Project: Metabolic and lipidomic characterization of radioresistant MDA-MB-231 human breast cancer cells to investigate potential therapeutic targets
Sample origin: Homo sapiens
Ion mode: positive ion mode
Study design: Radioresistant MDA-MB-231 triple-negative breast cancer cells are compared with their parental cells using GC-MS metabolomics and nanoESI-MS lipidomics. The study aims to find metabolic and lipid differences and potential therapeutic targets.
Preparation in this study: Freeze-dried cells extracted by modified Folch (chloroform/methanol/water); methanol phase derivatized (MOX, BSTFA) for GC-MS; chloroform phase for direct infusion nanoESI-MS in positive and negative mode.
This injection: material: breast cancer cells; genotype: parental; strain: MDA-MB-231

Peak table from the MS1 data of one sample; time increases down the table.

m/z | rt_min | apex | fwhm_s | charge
895.8 | 1.13 | 2.9e4 | 12 | -
825.1 | 1.13 | 2.5e4 | 1 | 1
1014.7 | 1.13 | 2.5e4 | 3 | -
806.8 | 1.13 | 1.9e4 | 4 | 1
1070.7 | 1.13 | 1.8e4 | 5 | -
895.8 | 1.13 | 2.5e4 | 3 | -
625.2 | 1.13 | 2.0e4 | 5 | -
609.4 | 1.13 | 1.9e4 | 1 | -
744.5 | 1.13 | 2.0e4 | 9 | 1
537.4 | 1.13 | 1.9e4 | 3 | -
684.0 | 1.13 | 1.7e4 | 2 | -
680.0 | 1.14 | 1.9e4 | 5 | -
600.7 | 1.14 | 1.9e4 | 3 | -
782.8 | 1.14 | 2.3e4 | 0 | -
986.4 | 1.14 | 2.1e4 | 6 | -
598.7 | 1.14 | 1.8e4 | 13 | -
607.0 | 1.14 | 1.8e4 | 14 | -
747.9 | 1.14 | 1.8e4 | 3 | -
563.6 | 1.14 | 3.3e4 | 1 | -
746.4 | 1.14 | 3.2e4 | 1 | -
610.1 | 1.14 | 2.5e4 | 8 | -
1168.4 | 1.14 | 2.2e4 | 8 | -
835.1 | 1.14 | 2.2e4 | 3 | 1
778.4 | 1.14 | 1.8e4 | 1 | -
1030.9 | 1.14 | 1.7e4 | 1 | -
685.3 | 1.14 | 1.7e4 | 4 | -
790.0 | 1.14 | 3.3e4 | 9 | -
579.4 | 1.14 | 3.2e4 | 4 | -
799.0 | 1.14 | 2.5e4 | 5 | -
1034.5 | 1.14 | 1.7e4 | 5 | -
596.8 | 1.14 | 1.7e4 | 6 | -
905.7 | 1.14 | 1.7e4 | 2 | -
609.2 | 1.14 | 2.5e4 | 7 | -
1035.0 | 1.14 | 2.4e4 | 3 | -
797.0 | 1.14 | 2.4e4 | 4 | -
833.7 | 1.14 | 2.0e4 | 9 | -
792.4 | 1.14 | 2.0e4 | 2 | -
811.0 | 1.14 | 1.9e4 | 2 | -
561.2 | 1.14 | 1.9e4 | 2 | -
585.1 | 1.15 | 3.3e4 | 13 | -
